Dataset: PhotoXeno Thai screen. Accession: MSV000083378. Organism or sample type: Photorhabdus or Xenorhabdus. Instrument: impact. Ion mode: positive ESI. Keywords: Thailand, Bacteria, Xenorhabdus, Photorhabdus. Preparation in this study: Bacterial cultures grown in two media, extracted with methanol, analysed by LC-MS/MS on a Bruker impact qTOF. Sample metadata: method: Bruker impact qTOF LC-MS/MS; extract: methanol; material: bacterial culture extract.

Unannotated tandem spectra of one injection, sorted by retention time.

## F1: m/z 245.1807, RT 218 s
{120.079, 1.000},{103.053, 0.235},
{128.106, 0.178},{130.049, 0.167},
{129.065, 0.117},{98.058, 0.089},
{132.101, 0.079},{197.128, 0.076},
{130.065, 0.073},{228.104, 0.069},
{110.070, 0.066},{121.083, 0.062},
{96.044, 0.060},{156.080, 0.036}

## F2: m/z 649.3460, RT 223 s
{314.171, 1.000},{634.355, 0.203},
{339.202, 0.164},{640.839, 0.148},
{315.174, 0.144},{217.118, 0.109},
{641.340, 0.092},{635.352, 0.073},
{427.255, 0.072},{322.176, 0.052},
{226.119, 0.048},{459.244, 0.047},
{649.353, 0.047},{321.192, 0.047}

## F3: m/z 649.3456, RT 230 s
{314.171, 1.000},{640.839, 0.380},
{641.341, 0.227},{634.355, 0.213},
{339.202, 0.163},{315.174, 0.134},
{649.352, 0.102},{217.118, 0.095},
{641.842, 0.087},{635.353, 0.081},
{427.255, 0.076},{618.844, 0.056},
{226.119, 0.051},{322.177, 0.049}

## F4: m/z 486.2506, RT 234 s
{244.129, 1.000},{341.182, 0.843},
{217.134, 0.830},{120.080, 0.632},
{245.122, 0.380},{147.076, 0.277},
{243.134, 0.195},{342.184, 0.150},
{197.128, 0.134},{126.054, 0.132},
{218.137, 0.117},{132.101, 0.111},
{130.049, 0.071},{98.059, 0.070}

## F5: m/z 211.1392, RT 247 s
{154.073, 1.000},{98.059, 0.721},
{138.127, 0.458},{183.149, 0.360},
{114.090, 0.283},{153.065, 0.173},
{155.154, 0.155},{155.078, 0.107},
{127.085, 0.070},{126.077, 0.064},
{139.131, 0.061},{137.071, 0.060},
{112.026, 0.054},{110.059, 0.042}

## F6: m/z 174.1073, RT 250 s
{132.101, 1.000},{128.107, 0.459},
{128.058, 0.205},{132.041, 0.147},
{103.047, 0.124},{101.003, 0.112},
{117.056, 0.112},{130.999, 0.112},
{97.047, 0.108},{104.048, 0.104},
{107.047, 0.104},{133.076, 0.104},
{119.084, 0.100},{113.068, 0.096}

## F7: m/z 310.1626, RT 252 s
{244.165, 1.000},{104.052, 0.830},
{147.112, 0.301},{217.133, 0.250},
{129.102, 0.170},{120.080, 0.136},
{130.086, 0.131},{245.168, 0.122},
{226.155, 0.111},{245.129, 0.109},
{245.149, 0.086},{286.166, 0.049},
{101.106, 0.045},{105.055, 0.041}

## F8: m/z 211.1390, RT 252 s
{154.073, 1.000},{98.059, 0.714},
{138.127, 0.465},{114.090, 0.301},
{183.149, 0.297},{155.154, 0.201},
{153.065, 0.168},{155.078, 0.094},
{127.085, 0.080},{137.070, 0.065},
{112.026, 0.060},{139.130, 0.057},
{126.078, 0.043},{166.122, 0.040}

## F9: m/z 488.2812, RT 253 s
{244.129, 1.000},{217.133, 0.894},
{341.182, 0.876},{120.080, 0.722},
{245.127, 0.701},{244.166, 0.440},
{116.069, 0.324},{147.076, 0.273},
{129.102, 0.165},{342.184, 0.158},
{130.049, 0.144},{98.059, 0.128},
{126.054, 0.120},{246.131, 0.107}

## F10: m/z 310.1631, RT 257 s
{244.165, 1.000},{104.052, 0.841},
{147.112, 0.263},{217.133, 0.231},
{129.102, 0.157},{245.168, 0.116},
{130.086, 0.115},{120.080, 0.113},
{226.155, 0.106},{245.129, 0.101},
{245.149, 0.084},{286.166, 0.050},
{101.106, 0.041},{106.048, 0.040}

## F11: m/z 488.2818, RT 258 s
{211.144, 1.000},{244.130, 0.533},
{120.080, 0.508},{341.182, 0.487},
{217.133, 0.414},{245.128, 0.373},
{244.165, 0.280},{166.087, 0.229},
{277.119, 0.215},{212.147, 0.178},
{147.076, 0.164},{231.112, 0.147},
{129.102, 0.135},{488.285, 0.108}

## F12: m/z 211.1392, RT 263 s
{98.059, 1.000},{114.090, 0.681},
{138.127, 0.513},{154.073, 0.343},
{183.149, 0.231},{127.086, 0.107},
{153.065, 0.067},{110.059, 0.065},
{155.154, 0.062},{194.118, 0.060},
{99.062, 0.059},{139.130, 0.045},
{125.070, 0.042},{166.122, 0.040}

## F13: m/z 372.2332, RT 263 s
{372.238, 1.000},{279.198, 0.341},
{279.699, 0.096},{188.071, 0.063},
{159.091, 0.049},{126.102, 0.036},
{205.097, 0.030},{230.165, 0.027},
{129.102, 0.027},{104.051, 0.027},
{120.080, 0.023},{309.169, 0.021},
{342.714, 0.020},{256.195, 0.019}

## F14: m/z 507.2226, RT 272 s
{213.123, 1.000},{116.070, 0.241},
{120.080, 0.203},{199.144, 0.187},
{392.164, 0.164},{181.098, 0.152},
{507.226, 0.136},{328.165, 0.132},
{245.095, 0.122},{171.150, 0.118},
{214.127, 0.115},{263.139, 0.109},
{255.113, 0.080},{312.192, 0.067}

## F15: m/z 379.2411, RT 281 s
{379.245, 1.000},{286.206, 0.296},
{286.707, 0.084},{188.070, 0.069},
{159.092, 0.058},{126.102, 0.036},
{230.165, 0.033},{205.097, 0.030},
{256.213, 0.019},{370.733, 0.019},
{112.086, 0.018},{239.187, 0.018},
{284.209, 0.017},{349.722, 0.016}

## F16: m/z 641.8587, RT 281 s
{413.239, 1.000},{633.351, 0.945},
{633.854, 0.657},{641.866, 0.351},
{414.242, 0.247},{314.171, 0.220},
{379.245, 0.215},{634.354, 0.197},
{315.174, 0.165},{611.359, 0.153},
{227.139, 0.138},{553.333, 0.132},
{316.179, 0.130},{229.155, 0.125}

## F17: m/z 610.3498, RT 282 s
{229.155, 1.000},{213.123, 0.762},
{553.335, 0.567},{211.144, 0.471},
{197.128, 0.439},{296.197, 0.354},
{212.103, 0.349},{555.313, 0.330},
{183.149, 0.310},{395.264, 0.233},
{245.113, 0.231},{169.134, 0.225},
{325.187, 0.218},{286.176, 0.196}

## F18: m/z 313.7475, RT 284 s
{114.091, 1.000},{142.086, 0.995},
{213.160, 0.476},{120.080, 0.331},
{188.176, 0.301},{185.165, 0.230},
{301.260, 0.123},{313.752, 0.115},
{196.133, 0.089},{220.168, 0.080},
{227.175, 0.080},{143.088, 0.072},
{150.128, 0.071},{115.094, 0.069}

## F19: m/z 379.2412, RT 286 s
{379.245, 1.000},{286.205, 0.328},
{286.708, 0.087},{188.070, 0.057},
{159.092, 0.053},{230.164, 0.037},
{205.097, 0.035},{126.102, 0.033},
{284.207, 0.019},{370.733, 0.018},
{349.722, 0.017},{301.235, 0.016},
{112.086, 0.015},{287.209, 0.014}

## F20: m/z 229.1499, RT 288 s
{120.080, 1.000},{103.053, 0.391},
{180.101, 0.187},{98.059, 0.175},
{105.069, 0.175},{121.083, 0.097},
{126.053, 0.088},{181.101, 0.084},
{125.070, 0.082},{169.131, 0.074},
{197.128, 0.064},{104.055, 0.054},
{115.052, 0.053},{183.091, 0.050}

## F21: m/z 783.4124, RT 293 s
{555.313, 1.000},{556.314, 0.273},
{308.197, 0.127},{200.139, 0.106},
{248.124, 0.080},{458.261, 0.072},
{409.245, 0.064},{228.134, 0.062},
{211.144, 0.059},{183.149, 0.054},
{557.317, 0.052},{195.112, 0.045},
{312.192, 0.040},{244.129, 0.040}

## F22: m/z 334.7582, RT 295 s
{114.090, 1.000},{142.086, 0.777},
{213.161, 0.405},{185.165, 0.371},
{326.245, 0.363},{230.197, 0.161},
{334.763, 0.124},{327.249, 0.064},
{143.089, 0.059},{115.094, 0.056},
{214.164, 0.043},{100.075, 0.043},
{131.128, 0.039},{186.168, 0.037}

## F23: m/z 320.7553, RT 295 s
{142.086, 1.000},{114.091, 0.970},
{213.160, 0.559},{202.191, 0.376},
{185.165, 0.278},{320.759, 0.241},
{315.276, 0.165},{103.121, 0.110},
{143.089, 0.089},{214.163, 0.083},
{227.176, 0.078},{196.133, 0.067},
{115.094, 0.060},{150.130, 0.056}

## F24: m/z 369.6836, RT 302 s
{230.113, 1.000},{120.080, 0.506},
{213.087, 0.468},{155.081, 0.414},
{116.070, 0.365},{183.149, 0.319},
{337.223, 0.252},{133.061, 0.215},
{217.134, 0.177},{365.219, 0.175},
{302.150, 0.166},{252.135, 0.160},
{240.171, 0.117},{231.116, 0.115}

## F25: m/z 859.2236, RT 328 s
{348.070, 1.000},{136.061, 0.756},
{349.073, 0.106},{540.036, 0.074},
{859.229, 0.045},{410.026, 0.040},
{137.064, 0.037},{647.225, 0.021}

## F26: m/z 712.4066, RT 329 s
{360.192, 1.000},{245.129, 0.754},
{136.075, 0.718},{217.134, 0.690},
{229.154, 0.502},{712.413, 0.367},
{116.070, 0.357},{263.139, 0.307},
{326.208, 0.273},{213.124, 0.235},
{361.196, 0.218},{246.131, 0.212},
{187.108, 0.187},{244.129, 0.187}

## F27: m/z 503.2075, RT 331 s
{229.097, 1.000},{230.113, 0.955},
{184.076, 0.474},{155.081, 0.188},
{213.087, 0.166},{183.149, 0.143},
{337.223, 0.137},{136.075, 0.127},
{120.080, 0.119},{133.060, 0.116},
{183.092, 0.113},{231.116, 0.113},
{130.065, 0.095},{261.124, 0.079}

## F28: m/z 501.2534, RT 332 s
{230.113, 1.000},{229.097, 0.147},
{231.117, 0.101},{213.087, 0.092},
{337.223, 0.069},{365.218, 0.059},
{184.075, 0.049},{133.060, 0.044},
{155.081, 0.032},{183.149, 0.031},
{261.124, 0.028},{501.258, 0.025},
{252.134, 0.023},{233.127, 0.023}

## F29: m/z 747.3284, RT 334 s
{244.165, 1.000},{747.336, 0.784},
{229.155, 0.493},{357.111, 0.293},
{147.113, 0.172},{245.168, 0.144},
{530.296, 0.128},{232.064, 0.125},
{226.155, 0.116},{129.101, 0.098},
{155.081, 0.092},{360.193, 0.081},
{358.113, 0.065},{230.157, 0.057}

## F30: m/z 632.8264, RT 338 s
{244.129, 1.000},{229.154, 0.659},
{360.192, 0.365},{245.130, 0.245},
{609.340, 0.196},{375.203, 0.159},
{629.360, 0.157},{217.133, 0.149},
{326.208, 0.131},{365.217, 0.120},
{230.113, 0.110},{147.076, 0.105},
{403.198, 0.102},{256.128, 0.102}

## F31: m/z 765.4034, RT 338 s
{555.313, 1.000},{229.154, 0.399},
{556.315, 0.298},{409.244, 0.208},
{248.124, 0.166},{308.197, 0.165},
{211.143, 0.136},{183.150, 0.107},
{530.298, 0.107},{458.259, 0.096},
{155.081, 0.090},{427.256, 0.068},
{195.112, 0.068},{308.161, 0.066}

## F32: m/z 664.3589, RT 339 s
{229.155, 1.000},{326.207, 0.802},
{357.213, 0.382},{211.144, 0.257},
{183.149, 0.199},{440.249, 0.160},
{344.181, 0.147},{361.195, 0.145},
{360.193, 0.144},{226.119, 0.142},
{244.128, 0.141},{166.061, 0.132},
{327.211, 0.119},{263.140, 0.113}

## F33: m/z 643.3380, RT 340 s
{229.155, 1.000},{643.344, 0.219},
{270.109, 0.206},{217.133, 0.179},
{360.193, 0.171},{201.138, 0.138},
{132.080, 0.135},{389.182, 0.134},
{211.144, 0.125},{227.102, 0.115},
{257.128, 0.113},{183.150, 0.113},
{116.070, 0.101},{230.157, 0.085}

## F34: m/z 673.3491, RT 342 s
{358.196, 1.000},{673.354, 0.605},
{360.192, 0.592},{169.097, 0.458},
{227.102, 0.409},{120.080, 0.346},
{229.155, 0.277},{141.102, 0.227},
{263.139, 0.203},{199.108, 0.182},
{217.134, 0.153},{361.196, 0.150},
{359.200, 0.149},{243.133, 0.144}

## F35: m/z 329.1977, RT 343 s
{199.144, 1.000},{120.080, 0.664},
{171.149, 0.660},{263.139, 0.400},
{298.213, 0.370},{184.139, 0.364},
{197.128, 0.282},{166.086, 0.276},
{169.134, 0.204},{296.196, 0.167},
{200.147, 0.118},{227.118, 0.112},
{280.201, 0.107},{255.113, 0.101}

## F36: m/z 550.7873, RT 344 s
{230.113, 1.000},{365.219, 0.131},
{235.144, 0.125},{337.223, 0.121},
{136.075, 0.096},{231.116, 0.088},
{263.139, 0.086},{213.087, 0.062},
{183.149, 0.055},{419.726, 0.054},
{326.207, 0.053},{245.128, 0.051},
{217.133, 0.043},{155.081, 0.037}

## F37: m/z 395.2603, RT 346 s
{114.091, 1.000},{120.080, 0.982},
{116.070, 0.860},{142.085, 0.860},
{129.102, 0.503},{343.280, 0.387},
{229.155, 0.348},{212.104, 0.324},
{227.121, 0.318},{183.150, 0.283},
{96.080, 0.265},{149.022, 0.256},
{126.055, 0.235},{245.127, 0.223}

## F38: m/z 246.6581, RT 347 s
{120.080, 1.000},{131.049, 0.893},
{98.058, 0.801},{154.072, 0.782},
{243.164, 0.301},{149.058, 0.291},
{176.071, 0.267},{103.054, 0.257},
{148.078, 0.204},{112.030, 0.199},
{104.058, 0.189},{117.056, 0.189},
{128.051, 0.189},{190.063, 0.180}

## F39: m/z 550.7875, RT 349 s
{230.114, 1.000},{439.291, 0.365},
{211.144, 0.343},{183.149, 0.259},
{326.206, 0.202},{231.117, 0.140},
{235.144, 0.139},{365.218, 0.139},
{337.223, 0.131},{229.154, 0.125},
{263.139, 0.108},{136.075, 0.107},
{116.069, 0.102},{342.238, 0.089}

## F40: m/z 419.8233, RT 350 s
{250.144, 1.000},{232.134, 0.480},
{407.181, 0.331},{215.107, 0.207},
{408.166, 0.142},{390.154, 0.128},
{233.118, 0.109},{326.244, 0.105},
{149.023, 0.086},{149.059, 0.063},
{274.071, 0.060},{176.069, 0.056},
{159.044, 0.048},{158.045, 0.047}

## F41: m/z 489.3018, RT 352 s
{229.155, 1.000},{116.069, 0.848},
{130.065, 0.513},{120.080, 0.479},
{302.150, 0.465},{183.149, 0.455},
{170.061, 0.375},{136.074, 0.344},
{159.092, 0.344},{179.993, 0.329},
{132.079, 0.271},{173.129, 0.258},
{226.119, 0.258},{126.053, 0.257}

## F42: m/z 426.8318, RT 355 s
{298.176, 1.000},{250.144, 0.913},
{232.133, 0.882},{197.129, 0.825},
{199.107, 0.779},{263.139, 0.755},
{169.133, 0.608},{397.244, 0.603},
{171.113, 0.592},{215.106, 0.519},
{425.192, 0.466},{326.244, 0.362},
{296.197, 0.289},{280.165, 0.228}

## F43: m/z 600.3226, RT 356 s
{217.133, 1.000},{116.070, 0.546},
{245.128, 0.453},{360.192, 0.316},
{340.132, 0.310},{167.081, 0.208},
{229.154, 0.183},{120.080, 0.175},
{263.138, 0.136},{230.113, 0.130},
{487.200, 0.105},{218.137, 0.099},
{459.203, 0.098},{341.134, 0.069}

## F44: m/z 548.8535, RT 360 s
{326.207, 1.000},{229.155, 0.933},
{548.859, 0.345},{211.144, 0.193},
{327.211, 0.175},{230.158, 0.111},
{116.070, 0.103},{388.255, 0.094},
{183.149, 0.083},{342.238, 0.076},
{322.177, 0.075},{324.229, 0.067},
{230.112, 0.052},{244.128, 0.052}

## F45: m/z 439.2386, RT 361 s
{439.243, 1.000},{388.720, 0.548},
{116.069, 0.457},{326.244, 0.434},
{211.144, 0.236},{229.155, 0.213},
{389.222, 0.211},{169.134, 0.190},
{360.191, 0.189},{382.174, 0.185},
{213.160, 0.164},{199.107, 0.148},
{171.113, 0.145},{183.149, 0.140}

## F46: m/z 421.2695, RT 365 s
{421.274, 1.000},{328.234, 0.226},
{328.735, 0.081},{188.070, 0.043},
{159.092, 0.035},{149.022, 0.027},
{205.097, 0.025},{272.194, 0.025},
{255.182, 0.024},{329.238, 0.019},
{238.154, 0.018},{253.166, 0.017},
{250.144, 0.016},{126.102, 0.014}

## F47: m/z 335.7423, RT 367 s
{171.149, 1.000},{260.197, 0.833},
{147.112, 0.719},{185.165, 0.666},
{213.160, 0.548},{199.144, 0.389},
{130.085, 0.361},{129.101, 0.275},
{261.200, 0.120},{312.228, 0.111},
{242.186, 0.101},{172.152, 0.092},
{186.168, 0.070},{120.079, 0.061}

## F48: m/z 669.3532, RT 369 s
{360.192, 1.000},{263.139, 0.347},
{361.195, 0.202},{473.275, 0.064},
{229.154, 0.054},{666.310, 0.039},
{195.113, 0.036},{264.142, 0.035},
{199.143, 0.034},{126.054, 0.026},
{312.228, 0.026},{120.080, 0.025},
{116.069, 0.025},{362.197, 0.024}

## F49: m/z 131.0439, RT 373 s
{103.053, 1.000},{105.044, 0.291},
{102.045, 0.177},{95.048, 0.142},
{104.057, 0.116}

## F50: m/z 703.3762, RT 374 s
{244.165, 1.000},{703.383, 0.521},
{488.286, 0.304},{217.133, 0.208},
{245.129, 0.137},{245.169, 0.111},
{313.157, 0.103},{147.112, 0.097},
{489.289, 0.084},{226.155, 0.079},
{104.052, 0.076},{129.101, 0.064},
{216.105, 0.056},{391.233, 0.054}

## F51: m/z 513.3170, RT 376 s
{116.069, 1.000},{229.154, 0.838},
{228.098, 0.455},{327.167, 0.441},
{388.253, 0.358},{215.138, 0.286},
{275.172, 0.268},{426.235, 0.268},
{147.113, 0.254},{255.113, 0.230},
{326.207, 0.216},{381.215, 0.178},
{114.054, 0.170},{487.322, 0.155}

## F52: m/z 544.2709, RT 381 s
{229.155, 1.000},{287.143, 0.194},
{230.158, 0.162},{120.080, 0.100},
{247.155, 0.093},{116.070, 0.085},
{134.070, 0.076},{315.137, 0.071},
{183.148, 0.061},{156.102, 0.061},
{275.150, 0.056},{129.100, 0.048},
{172.114, 0.044},{141.066, 0.041}

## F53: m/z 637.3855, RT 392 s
{244.129, 1.000},{440.250, 0.158},
{245.132, 0.128},{295.201, 0.126},
{147.076, 0.120},{169.133, 0.100},
{197.128, 0.081},{227.103, 0.042},
{326.209, 0.040},{229.154, 0.039},
{198.148, 0.033},{441.253, 0.033},
{394.267, 0.031},{170.154, 0.027}

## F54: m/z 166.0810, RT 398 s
{103.053, 1.000},{120.080, 0.837},
{104.055, 0.156},{123.004, 0.126},
{95.048, 0.088},{108.067, 0.088},
{134.082, 0.081},{108.984, 0.080},
{121.076, 0.076},{122.034, 0.073},
{105.045, 0.067},{104.992, 0.059},
{125.010, 0.059},{100.075, 0.055}

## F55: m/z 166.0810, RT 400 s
{103.053, 1.000},{120.080, 0.646},
{121.075, 0.219},{116.906, 0.163},
{134.090, 0.132},{106.979, 0.116},
{105.045, 0.113},{113.076, 0.110},
{103.899, 0.100},{104.994, 0.100},
{96.044, 0.097},{107.062, 0.097},
{100.000, 0.094},{108.078, 0.094}

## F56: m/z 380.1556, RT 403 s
{225.091, 1.000},{267.138, 0.651},
{224.083, 0.285},{207.080, 0.191},
{115.054, 0.136},{293.160, 0.121},
{116.069, 0.113},{134.069, 0.110},
{147.043, 0.079},{197.096, 0.076},
{268.141, 0.060},{179.084, 0.058},
{226.096, 0.057},{135.074, 0.053}

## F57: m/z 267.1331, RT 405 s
{128.070, 1.000},{225.089, 0.768},
{224.083, 0.734},{115.054, 0.395},
{207.082, 0.302},{147.043, 0.262},
{179.085, 0.209},{223.076, 0.162},
{97.064, 0.150},{197.096, 0.148},
{178.078, 0.146},{120.078, 0.143},
{155.086, 0.143},{100.076, 0.139}

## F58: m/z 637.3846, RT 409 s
{229.154, 1.000},{326.208, 0.785},
{440.250, 0.579},{212.103, 0.372},
{230.158, 0.190},{199.106, 0.143},
{327.210, 0.129},{184.107, 0.079},
{441.250, 0.077},{423.224, 0.061},
{343.194, 0.051},{195.077, 0.050},
{213.106, 0.049},{439.292, 0.048}

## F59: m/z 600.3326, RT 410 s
{229.155, 1.000},{225.123, 0.495},
{217.133, 0.227},{230.158, 0.184},
{344.195, 0.159},{116.069, 0.083},
{215.138, 0.067},{473.279, 0.066},
{372.191, 0.055},{326.208, 0.049},
{183.148, 0.046},{226.125, 0.041},
{261.125, 0.038},{128.070, 0.036}

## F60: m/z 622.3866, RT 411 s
{622.392, 1.000},{213.123, 0.315},
{326.207, 0.299},{233.165, 0.277},
{120.080, 0.200},{388.255, 0.154},
{492.317, 0.152},{229.154, 0.140},
{275.170, 0.131},{492.814, 0.101},
{261.159, 0.093},{327.211, 0.078},
{116.069, 0.066},{487.326, 0.065}
